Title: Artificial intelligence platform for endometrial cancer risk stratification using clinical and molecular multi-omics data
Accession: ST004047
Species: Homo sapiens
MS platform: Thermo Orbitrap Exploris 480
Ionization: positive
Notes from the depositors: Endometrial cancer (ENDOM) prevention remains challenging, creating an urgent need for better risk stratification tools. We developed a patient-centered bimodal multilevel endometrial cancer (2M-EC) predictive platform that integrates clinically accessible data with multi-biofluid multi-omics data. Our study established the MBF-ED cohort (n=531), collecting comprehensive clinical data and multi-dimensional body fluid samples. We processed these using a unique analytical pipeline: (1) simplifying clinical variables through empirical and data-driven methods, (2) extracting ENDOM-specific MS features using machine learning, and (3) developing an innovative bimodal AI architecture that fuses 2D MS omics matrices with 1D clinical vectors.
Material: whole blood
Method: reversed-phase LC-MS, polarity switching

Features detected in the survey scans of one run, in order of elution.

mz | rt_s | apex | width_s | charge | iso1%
467.301 | 272 | 2.3e6 | 3 | 2 | 38
104.992 | 272 | 1.8e6 | 3 | - | -
297.031 | 272 | 1.2e6 | 5 | - | -
244.139 | 272 | 7.1e5 | 3 | - | -
458.788 | 272 | 6.6e5 | 3 | - | -
733.331 | 273 | 1.7e6 | 4 | 2 | 63
267.132 | 273 | 5.3e5 | 6 | - | -
74.060 | 273 | 4.2e6 | 18 | - | -
489.314 | 273 | 1.7e6 | 3 | 2 | 40
480.801 | 273 | 4.7e5 | 3 | - | -
120.081 | 274 | 6.5e5 | 5 | - | -
619.330 | 274 | 4.7e5 | 3 | - | -
225.110 | 275 | 7.6e5 | 5 | - | -
511.328 | 275 | 9.5e5 | 3 | 2 | 42
210.110 | 277 | 8.7e5 | 4 | - | -
533.341 | 277 | 7.9e5 | 3 | 2 | 52
170.118 | 277 | 6.9e5 | 4 | - | -
225.076 | 277 | 4.7e5 | 4 | - | -
439.220 | 278 | 4.8e5 | 4 | - | -
606.330 | 279 | 1.6e6 | 7 | 2 | 66
544.222 | 279 | 5.6e5 | 9 | - | -
555.354 | 279 | 5.2e5 | 3 | 2 | 67
79.018 | 279 | 4.5e6 | 6 | - | -
726.339 | 281 | 6.0e5 | 5 | 2 | 79
88.023 | 281 | 1.2e6 | 4 | - | -
99.512 | 281 | 7.7e5 | 105 | - | -
279.105 | 281 | 5.6e5 | 3 | - | -
252.157 | 282 | 2.3e6 | 4 | 1 | 13
84.081 | 282 | 2.1e6 | 31 | - | -
212.165 | 282 | 1.5e6 | 4 | - | -
159.092 | 282 | 7.9e5 | 5 | - | -
808.833 | 282 | 5.6e5 | 6 | 2 | 83
569.293 | 282 | 5.1e5 | 3 | 2 | 58
665.854 | 282 | 4.8e5 | 3 | - | -
233.092 | 283 | 3.1e6 | 5 | 1 | 11
255.074 | 283 | 2.9e6 | 5 | 1 | 13
187.087 | 283 | 2.6e6 | 5 | 1 | 11
564.303 | 283 | 1.6e6 | 3 | 1 | 27
273.168 | 283 | 1.4e6 | 6 | 1 | 14
215.082 | 283 | 1.3e6 | 5 | 1 | 15
277.056 | 283 | 1.2e6 | 5 | 1 | 13
98.512 | 283 | 9.9e5 | 88 | - | -
130.065 | 283 | 9.6e5 | 5 | - | -
170.060 | 283 | 7.5e5 | 5 | - | -
166.086 | 283 | 6.6e5 | 5 | - | -
120.081 | 283 | 6.0e5 | 7 | - | -
665.245 | 283 | 5.5e5 | 5 | - | -
116.107 | 284 | 6.0e6 | 21 | - | -
304.212 | 284 | 3.4e6 | 4 | - | -
254.173 | 284 | 3.4e6 | 3 | 1 | 13
86.097 | 284 | 2.2e6 | 36 | - | -
214.180 | 284 | 1.0e6 | 3 | - | -
274.202 | 284 | 5.2e5 | 4 | - | -
243.157 | 284 | 5.1e5 | 3 | - | -
88.112 | 285 | 4.9e6 | 7 | - | -
104.992 | 286 | 1.8e6 | 8 | - | -
143.118 | 286 | 1.3e6 | 4 | - | -
211.130 | 287 | 7.1e5 | 4 | - | -
102.091 | 287 | 2.5e6 | 14 | - | -
436.153 | 287 | 6.1e5 | 4 | - | -
329.157 | 287 | 5.1e5 | 11 | - | -
276.127 | 288 | 1.3e6 | 4 | - | -
265.981 | 289 | 2.8e6 | 4 | 1 | 12
283.008 | 289 | 1.7e6 | 4 | 1 | 13
242.284 | 289 | 9.2e5 | 4 | 1 | 21
123.117 | 289 | 7.1e5 | 3 | - | -
104.992 | 289 | 1.8e6 | 3 | - | -
247.108 | 289 | 6.5e5 | 4 | - | -
269.090 | 289 | 5.9e5 | 4 | - | -
776.836 | 289 | 5.9e5 | 4 | 2 | 75
245.129 | 291 | 4.8e5 | 3 | - | -
74.060 | 291 | 4.1e6 | 7 | - | -
104.992 | 291 | 1.8e6 | 3 | - | -
206.081 | 291 | 1.6e6 | 5 | 1 | 12
250.045 | 291 | 1.6e6 | 5 | 1 | 16
160.076 | 291 | 5.1e5 | 5 | - | -
228.063 | 291 | 5.1e5 | 4 | - | -
552.352 | 291 | 4.8e5 | 3 | - | -
158.049 | 293 | 1.4e6 | 133 | - | -
581.703 | 293 | 6.0e5 | 3 | 3 | 65
567.027 | 293 | 4.7e5 | 3 | 3 | 116
74.060 | 293 | 4.4e6 | 3 | - | -
596.378 | 293 | 4.7e5 | 3 | 3 | 92
70.013 | 294 | 2.0e6 | 21 | - | -
218.212 | 295 | 4.3e6 | 4 | 1 | 13
436.154 | 295 | 6.3e5 | 5 | 1 | 24
128.107 | 295 | 4.7e5 | 3 | - | -
88.112 | 296 | 5.7e6 | 12 | - | -
84.081 | 297 | 2.3e6 | 20 | - | -
74.060 | 297 | 4.6e6 | 3 | - | -
109.101 | 297 | 8.3e5 | 4 | - | -
79.018 | 298 | 4.0e6 | 44 | - | -
308.183 | 299 | 1.5e6 | 4 | 1 | 14
174.185 | 299 | 1.1e6 | 3 | - | -
249.110 | 299 | 6.4e5 | 4 | - | -
227.128 | 299 | 5.2e5 | 5 | - | -
283.108 | 299 | 2.6e6 | 4 | 1 | 17
319.129 | 299 | 1.2e6 | 4 | - | -
341.111 | 300 | 2.8e6 | 4 | 1 | 17
302.103 | 300 | 2.6e6 | 4 | 1 | 25
406.151 | 300 | 1.9e6 | 3 | 1 | 23
323.100 | 300 | 1.5e6 | 6 | 1 | 20
554.261 | 300 | 9.3e5 | 4 | 1 | 31
539.270 | 300 | 8.5e5 | 4 | 2 | 57
256.097 | 300 | 5.0e5 | 4 | 1 | 26
363.093 | 300 | 4.8e5 | 3 | - | -
528.280 | 301 | 3.5e6 | 4 | 2 | 71
117.022 | 301 | 5.7e5 | 41 | - | -
317.113 | 301 | 5.1e5 | 6 | - | -
353.117 | 301 | 4.9e5 | 7 | - | -
623.247 | 301 | 1.3e6 | 4 | 1 | 26
174.021 | 301 | 4.7e5 | 120 | - | -
255.157 | 302 | 1.3e6 | 4 | - | -
285.167 | 303 | 1.8e6 | 3 | - | -
75.055 | 303 | 1.5e6 | 52 | - | -
88.023 | 304 | 1.5e6 | 16 | - | -
805.408 | 304 | 1.2e6 | 4 | 1 | 53
170.060 | 304 | 5.2e5 | 6 | - | -
301.066 | 305 | 4.7e6 | 3 | 1 | 13
221.081 | 305 | 4.0e6 | 3 | 1 | 13
102.091 | 305 | 3.5e6 | 13 | - | -
80.050 | 305 | 1.8e6 | 49 | - | -
295.049 | 305 | 1.7e6 | 3 | - | -
261.074 | 305 | 1.6e6 | 3 | 1 | 12
453.270 | 305 | 1.6e6 | 5 | 1 | 24
305.128 | 305 | 9.0e5 | 3 | - | -
511.062 | 305 | 8.8e5 | 3 | - | -
331.128 | 305 | 7.0e5 | 4 | - | -
377.052 | 305 | 6.1e5 | 3 | - | -
83.038 | 305 | 5.7e5 | 33 | - | -
323.048 | 305 | 5.5e5 | 5 | - | -
277.038 | 305 | 5.5e5 | 4 | - | -
251.059 | 305 | 5.3e5 | 3 | - | -
318.065 | 305 | 4.9e5 | 3 | - | -
299.139 | 305 | 4.4e6 | 11 | 1 | 21
489.081 | 305 | 9.7e5 | 3 | - | -
509.163 | 306 | 1.8e6 | 4 | 1 | 26
197.081 | 306 | 1.7e6 | 5 | - | -
504.207 | 306 | 1.6e6 | 4 | 1 | 46
254.108 | 306 | 8.1e5 | 5 | - | -
293.138 | 306 | 5.0e5 | 5 | - | -
602.983 | 306 | 4.7e5 | 3 | - | -
84.081 | 307 | 2.3e6 | 20 | - | -
253.109 | 307 | 1.4e6 | 6 | 2 | 24
163.133 | 307 | 9.9e5 | 5 | - | -
330.227 | 307 | 8.1e5 | 6 | - | -
107.070 | 307 | 6.7e5 | 5 | - | -
185.115 | 307 | 4.6e6 | 5 | 1 | 10
695.343 | 307 | 2.3e6 | 4 | 1 | 37
89.060 | 307 | 6.9e5 | 5 | - | -
655.814 | 307 | 5.9e5 | 4 | - | -
283.108 | 308 | 1.9e6 | 5 | 1 | 18
673.424 | 308 | 5.2e5 | 3 | - | -
444.186 | 308 | 4.8e5 | 5 | - | -
664.819 | 308 | 4.7e5 | 3 | - | -
204.105 | 309 | 1.4e6 | 4 | 1 | 13
319.129 | 309 | 9.6e5 | 4 | - | -
682.430 | 309 | 5.2e5 | 3 | - | -
256.097 | 309 | 5.2e5 | 4 | - | -
302.102 | 309 | 6.3e6 | 4 | 1 | 19
585.271 | 309 | 4.1e6 | 3 | 1 | 34
341.111 | 309 | 4.1e6 | 4 | 1 | 15
255.113 | 309 | 1.4e6 | 7 | 1 | 16
248.960 | 309 | 8.7e5 | 8 | - | -
708.846 | 309 | 6.3e5 | 3 | - | -
363.093 | 309 | 5.2e5 | 4 | - | -
599.969 | 309 | 5.1e5 | 12 | - | -
551.107 | 309 | 4.8e5 | 4 | - | -
442.982 | 310 | 1.9e6 | 7 | 1 | 17
744.067 | 310 | 4.8e5 | 2 | - | -
286.006 | 311 | 7.8e5 | 12 | - | -
652.978 | 311 | 6.6e5 | 5 | - | -
267.995 | 311 | 5.0e5 | 11 | - | -
577.988 | 311 | 5.0e5 | 12 | - | -
252.157 | 311 | 5.0e5 | 5 | - | -
361.139 | 311 | 1.5e6 | 4 | - | -
326.982 | 311 | 5.1e5 | 13 | - | -
310.201 | 312 | 5.4e6 | 7 | 1 | 19
946.012 | 312 | 8.1e5 | 5 | 2 | 83
631.011 | 312 | 6.9e5 | 5 | 3 | 106
213.013 | 313 | 1.3e6 | 4 | - | -
169.050 | 313 | 9.3e5 | 3 | - | -
146.060 | 313 | 9.2e5 | 5 | - | -
712.364 | 313 | 6.3e5 | 5 | 2 | 80
266.034 | 313 | 5.6e5 | 4 | - | -
74.060 | 313 | 5.8e6 | 5 | - | -
389.122 | 313 | 3.6e6 | 4 | 1 | 20
350.113 | 313 | 5.2e5 | 3 | - | -
102.091 | 314 | 3.5e6 | 3 | - | -
591.318 | 315 | 2.7e6 | 4 | 1 | 34
181.024 | 315 | 1.0e6 | 4 | - | -
271.019 | 315 | 5.1e5 | 3 | - | -
406.151 | 315 | 1.7e6 | 3 | 1 | 25
593.333 | 315 | 5.5e5 | 4 | 1 | 46
102.091 | 316 | 3.9e6 | 7 | - | -
234.207 | 316 | 1.1e6 | 4 | - | -
300.217 | 317 | 8.9e5 | 5 | - | -
589.302 | 317 | 5.5e5 | 4 | 1 | 37
90.526 | 317 | 1.8e6 | 21 | - | -
698.786 | 317 | 5.1e5 | 7 | 2 | 78
356.291 | 318 | 5.2e5 | 3 | - | -
302.102 | 319 | 5.3e6 | 4 | 1 | 17
341.111 | 319 | 2.5e6 | 4 | 1 | 19
363.092 | 319 | 9.8e5 | 4 | 1 | 14
567.278 | 319 | 6.0e5 | 4 | 1 | 38
718.867 | 319 | 1.3e6 | 5 | 2 | 78
176.071 | 319 | 1.2e6 | 4 | - | -
301.076 | 319 | 7.9e5 | 3 | - | -
220.034 | 320 | 3.4e6 | 4 | 1 | 11
130.065 | 320 | 8.0e5 | 4 | - | -
425.144 | 321 | 5.5e5 | 7 | - | -
411.104 | 321 | 5.2e5 | 4 | - | -
349.129 | 322 | 3.0e6 | 4 | 1 | 26
483.146 | 322 | 5.4e5 | 7 | - | -
587.244 | 323 | 1.3e6 | 7 | 1 | 30
88.023 | 323 | 7.3e5 | 9 | - | -
70.013 | 323 | 1.6e6 | 29 | - | -
363.216 | 324 | 1.7e6 | 3 | - | -
333.144 | 324 | 1.0e6 | 4 | - | -
167.008 | 324 | 9.3e5 | 15 | - | -
220.028 | 324 | 8.3e5 | 15 | - | -
203.065 | 324 | 4.7e5 | 4 | - | -
317.189 | 325 | 2.7e6 | 4 | 1 | 18
389.122 | 325 | 2.2e6 | 7 | 1 | 25
193.131 | 325 | 1.2e6 | 3 | - | -
600.468 | 325 | 1.0e6 | 4 | - | -
89.071 | 325 | 9.1e5 | 3 | - | -
688.521 | 325 | 8.6e5 | 3 | - | -
644.494 | 325 | 8.5e5 | 3 | - | -
732.546 | 325 | 8.3e5 | 4 | - | -
556.442 | 325 | 8.2e5 | 3 | - | -
496.340 | 325 | 7.2e5 | 5 | - | -
339.171 | 325 | 5.6e5 | 4 | - | -
295.206 | 325 | 5.1e5 | 6 | - | -
793.408 | 325 | 5.8e5 | 4 | 3 | 116
271.166 | 326 | 1.5e6 | 5 | 1 | 17
293.147 | 326 | 1.2e6 | 5 | 1 | 16
313.216 | 326 | 1.0e6 | 7 | 1 | 26
458.202 | 326 | 6.4e5 | 4 | - | -
429.173 | 326 | 5.9e5 | 7 | 1 | 30
74.060 | 327 | 6.7e6 | 3 | - | -
331.227 | 327 | 2.2e6 | 5 | 1 | 26
565.262 | 327 | 2.1e6 | 7 | 1 | 37
233.076 | 327 | 1.2e6 | 4 | - | -
365.232 | 327 | 8.1e5 | 3 | - | -
255.058 | 327 | 6.1e5 | 4 | - | -
361.139 | 327 | 7.2e5 | 7 | - | -
209.117 | 327 | 5.6e5 | 8 | - | -
219.174 | 329 | 1.9e6 | 4 | 1 | 16
406.151 | 330 | 8.1e5 | 3 | 1 | 23
464.191 | 331 | 2.1e6 | 5 | 1 | 24
300.217 | 331 | 8.6e5 | 6 | - | -
469.204 | 331 | 4.9e5 | 4 | - | -
104.992 | 331 | 1.9e6 | 62 | - | -
74.060 | 332 | 6.7e6 | 7 | - | -
75.055 | 332 | 2.0e6 | 20 | - | -
349.129 | 333 | 3.2e6 | 3 | 1 | 26
389.122 | 333 | 2.6e6 | 4 | 1 | 21
283.108 | 333 | 7.6e5 | 4 | - | -
466.197 | 333 | 6.9e5 | 3 | - | -
367.140 | 333 | 5.3e6 | 4 | 1 | 25
418.143 | 333 | 1.3e6 | 8 | 1 | 24
237.124 | 333 | 5.6e5 | 3 | - | -
333.144 | 334 | 3.0e6 | 4 | 1 | 16
349.140 | 334 | 1.3e6 | 4 | 1 | 17
365.232 | 334 | 1.1e6 | 4 | 1 | 26
352.232 | 334 | 7.5e5 | 3 | - | -
231.113 | 334 | 7.0e5 | 4 | - | -
617.260 | 335 | 4.1e6 | 7 | 1 | 37
347.222 | 335 | 3.3e6 | 4 | 1 | 24
563.246 | 335 | 2.9e6 | 4 | 1 | 31
585.228 | 335 | 1.9e6 | 3 | 1 | 32
329.211 | 335 | 1.4e6 | 5 | 1 | 23
639.242 | 335 | 1.2e6 | 7 | - | -
558.291 | 335 | 1.1e6 | 4 | 1 | 38
439.164 | 335 | 8.7e5 | 3 | 1 | 21
302.122 | 335 | 7.0e5 | 7 | - | -
318.121 | 335 | 5.1e5 | 5 | - | -
102.091 | 335 | 4.2e6 | 14 | - | -
312.217 | 335 | 2.2e6 | 4 | 1 | 16
317.113 | 335 | 5.9e5 | 5 | - | -
86.097 | 336 | 4.0e6 | 9 | - | -
453.152 | 336 | 3.4e6 | 3 | 1 | 19
475.134 | 336 | 9.7e5 | 4 | - | -
288.160 | 337 | 1.3e6 | 4 | - | -
133.101 | 337 | 5.0e5 | 5 | - | -
361.201 | 337 | 4.3e6 | 4 | 1 | 23
198.149 | 337 | 1.4e6 | 3 | - | -
238.142 | 337 | 1.3e6 | 3 | - | -
267.123 | 337 | 9.3e5 | 5 | - | -
176.071 | 337 | 9.0e5 | 4 | - | -
357.088 | 337 | 9.0e5 | 4 | - | -
160.042 | 337 | 6.9e5 | 4 | - | -
307.115 | 337 | 6.1e5 | 3 | - | -
315.080 | 337 | 5.4e5 | 9 | - | -
102.091 | 339 | 4.4e6 | 4 | - | -
163.039 | 339 | 1.1e6 | 3 | - | -
496.208 | 340 | 2.4e6 | 3 | 1 | 22
518.190 | 340 | 8.9e5 | 4 | - | -
303.134 | 340 | 8.0e5 | 4 | 1 | 20
244.986 | 341 | 8.2e5 | 5 | - | -
449.214 | 341 | 6.1e5 | 4 | - | -
249.157 | 341 | 5.6e5 | 3 | - | -
312.217 | 341 | 1.8e6 | 4 | - | -
453.152 | 343 | 2.1e6 | 4 | 1 | 34
250.178 | 343 | 1.6e6 | 3 | 1 | 16
310.210 | 343 | 1.5e6 | 4 | - | -
227.212 | 343 | 1.3e6 | 3 | - | -
327.195 | 343 | 8.2e5 | 4 | - | -
345.206 | 343 | 7.6e5 | 4 | - | -
475.134 | 343 | 7.2e5 | 5 | - | -
314.233 | 343 | 6.4e5 | 3 | - | -
235.097 | 343 | 6.1e5 | 3 | - | -
245.076 | 343 | 4.7e5 | 5 | - | -
349.140 | 343 | 9.8e5 | 4 | - | -
231.113 | 343 | 5.9e5 | 3 | - | -
268.225 | 344 | 1.2e6 | 3 | - | -
345.221 | 344 | 5.7e5 | 3 | - | -
265.189 | 344 | 5.2e5 | 3 | - | -
527.223 | 344 | 5.2e5 | 4 | - | -
332.243 | 345 | 4.6e6 | 7 | 1 | 19
302.233 | 345 | 1.5e6 | 5 | - | -
80.050 | 345 | 1.4e6 | 158 | - | -
442.161 | 345 | 1.2e6 | 4 | - | -
210.185 | 345 | 1.1e6 | 6 | - | -
601.265 | 345 | 5.6e5 | 6 | - | -
424.150 | 345 | 5.2e5 | 3 | - | -
353.187 | 345 | 4.7e6 | 5 | 1 | 15
375.169 | 345 | 1.1e6 | 5 | - | -
314.179 | 345 | 1.0e6 | 5 | - | -
211.094 | 345 | 9.1e5 | 4 | - | -
464.143 | 345 | 6.2e5 | 4 | - | -
275.209 | 345 | 5.6e5 | 5 | - | -
321.121 | 346 | 7.4e5 | 11 | - | -
478.197 | 346 | 5.3e5 | 6 | - | -
268.173 | 346 | 5.1e5 | 5 | - | -
315.134 | 347 | 2.4e6 | 5 | 1 | 17
234.050 | 347 | 1.9e6 | 4 | - | -
190.086 | 347 | 9.3e5 | 3 | - | -
130.065 | 347 | 5.3e5 | 3 | - | -
496.208 | 347 | 1.2e6 | 5 | - | -
430.270 | 347 | 7.9e5 | 4 | - | -
518.190 | 347 | 5.1e5 | 3 | - | -
726.278 | 348 | 4.7e5 | 4 | 2 | 63
202.217 | 349 | 6.4e6 | 4 | 1 | 14
434.240 | 351 | 7.0e5 | 4 | - | -
356.254 | 351 | 6.3e5 | 4 | - | -
205.081 | 352 | 1.1e6 | 3 | - | -
616.249 | 353 | 5.6e5 | 18 | - | -
617.260 | 355 | 1.0e6 | 6 | 1 | 41
285.123 | 355 | 7.3e5 | 5 | - | -
490.207 | 355 | 6.9e5 | 5 | - | -
358.259 | 355 | 5.6e5 | 3 | - | -
247.001 | 356 | 4.8e6 | 4 | 1 | 9
546.254 | 356 | 1.7e6 | 4 | 1 | 35
338.232 | 356 | 7.7e5 | 6 | - | -
302.233 | 356 | 6.6e5 | 3 | - | -
285.217 | 356 | 6.5e5 | 3 | - | -
197.081 | 357 | 3.1e6 | 4 | - | -
551.210 | 357 | 2.6e6 | 4 | 1 | 29
615.245 | 357 | 1.4e6 | 14 | - | -
457.204 | 357 | 5.5e5 | 9 | - | -
573.192 | 357 | 5.3e5 | 3 | - | -
412.284 | 357 | 4.9e5 | 6 | - | -
234.930 | 357 | 4.2e6 | 7 | 1 | 8
429.132 | 357 | 1.1e6 | 4 | - | -
480.213 | 358 | 5.4e5 | 5 | - | -
87.044 | 358 | 1.2e6 | 4 | - | -
565.262 | 358 | 1.2e6 | 3 | - | -
331.226 | 358 | 8.0e5 | 4 | - | -
439.164 | 358 | 6.6e5 | 4 | - | -
387.145 | 359 | 2.5e6 | 4 | 1 | 29
404.172 | 359 | 1.4e6 | 4 | - | -
426.153 | 359 | 9.6e5 | 3 | - | -
227.125 | 359 | 8.1e5 | 4 | - | -
336.214 | 359 | 6.9e5 | 5 | - | -
535.035 | 360 | 5.0e5 | 3 | - | -
315.134 | 360 | 4.5e6 | 5 | - | -
212.165 | 360 | 3.2e6 | 3 | 1 | 13
252.157 | 360 | 2.7e6 | 4 | 1 | 12
184.170 | 360 | 6.0e5 | 3 | - | -
230.175 | 360 | 4.9e5 | 3 | - | -
282.057 | 361 | 1.2e6 | 4 | - | -
109.101 | 362 | 6.3e5 | 6 | - | -
241.178 | 362 | 5.5e5 | 3 | - | -
263.173 | 362 | 4.0e6 | 4 | 1 | 14
241.191 | 362 | 3.1e6 | 4 | 1 | 16
631.240 | 362 | 1.3e6 | 5 | 1 | 32
214.180 | 362 | 6.1e5 | 3 | - | -
471.176 | 363 | 2.1e6 | 4 | 1 | 20
358.259 | 363 | 1.4e6 | 3 | - | -
203.066 | 364 | 1.1e6 | 5 | - | -
649.250 | 364 | 8.0e5 | 13 | - | -
399.012 | 364 | 6.4e5 | 3 | - | -
812.943 | 364 | 5.0e5 | 4 | - | -
84.081 | 364 | 2.5e6 | 48 | - | -
321.121 | 364 | 9.5e5 | 5 | - | -
355.048 | 364 | 7.2e5 | 3 | - | -
199.169 | 364 | 7.1e5 | 3 | - | -
249.110 | 364 | 5.4e5 | 7 | - | -
